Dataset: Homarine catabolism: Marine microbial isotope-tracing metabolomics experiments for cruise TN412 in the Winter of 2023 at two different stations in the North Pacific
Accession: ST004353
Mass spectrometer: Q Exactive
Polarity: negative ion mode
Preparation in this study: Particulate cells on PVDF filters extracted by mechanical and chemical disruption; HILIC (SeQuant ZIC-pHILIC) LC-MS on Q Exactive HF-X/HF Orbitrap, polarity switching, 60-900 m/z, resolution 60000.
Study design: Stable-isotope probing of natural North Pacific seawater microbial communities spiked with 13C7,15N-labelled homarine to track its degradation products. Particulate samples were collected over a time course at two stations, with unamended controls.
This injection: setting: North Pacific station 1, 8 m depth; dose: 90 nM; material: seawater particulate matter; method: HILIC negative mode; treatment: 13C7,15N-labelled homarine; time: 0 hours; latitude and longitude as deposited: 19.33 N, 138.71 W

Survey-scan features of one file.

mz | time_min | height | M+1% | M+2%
171.067 | 15.56 | 8.5e4 | - | -
122.035 | 15.56 | 6.4e4 | - | -
118.040 | 15.56 | 5.9e4 | - | -
88.003 | 15.59 | 6.1e4 | - | -
80.916 | 15.59 | 5.5e4 | - | -
148.112 | 15.59 | 3.7e4 | - | -
196.885 | 15.62 | 2.1e5 | - | -
434.826 | 15.62 | 8.7e4 | - | -
492.880 | 15.64 | 1.1e5 | - | -
218.885 | 15.64 | 8.6e4 | - | -
237.124 | 15.64 | 5.8e4 | - | -
199.170 | 15.64 | 4.8e4 | - | -
528.951 | 15.64 | 4.5e4 | - | -
123.901 | 15.64 | 3.7e4 | - | -
154.965 | 15.65 | 9.5e4 | - | -
450.792 | 15.65 | 7.1e4 | - | -
78.918 | 15.65 | 5.2e4 | - | -
337.907 | 15.65 | 4.2e4 | - | -
456.809 | 15.67 | 8.7e4 | - | -
338.854 | 15.67 | 5.3e4 | - | -
226.929 | 15.67 | 3.3e4 | - | -
214.082 | 15.69 | 1.3e5 | - | -
117.018 | 15.69 | 6.1e4 | - | -
576.758 | 15.70 | 4.9e4 | - | -
197.885 | 15.70 | 4.1e4 | - | -
71.013 | 15.72 | 5.4e4 | - | -
92.049 | 15.75 | 1.2e5 | - | -
82.029 | 15.75 | 7.7e4 | - | -
61.027 | 15.75 | 6.9e4 | - | -
150.067 | 15.75 | 6.7e4 | - | -
61.009 | 15.75 | 4.1e4 | - | -
61.011 | 15.75 | 3.8e4 | - | -
91.029 | 15.76 | 2.1e5 | - | -
132.056 | 15.76 | 1.9e5 | - | -
145.051 | 15.76 | 1.3e5 | - | -
163.062 | 15.76 | 1.1e5 | - | -
120.056 | 15.76 | 1.1e5 | - | -
121.051 | 15.76 | 9.8e4 | - | -
171.067 | 15.76 | 8.3e4 | - | -
148.051 | 15.76 | 8.2e4 | - | -
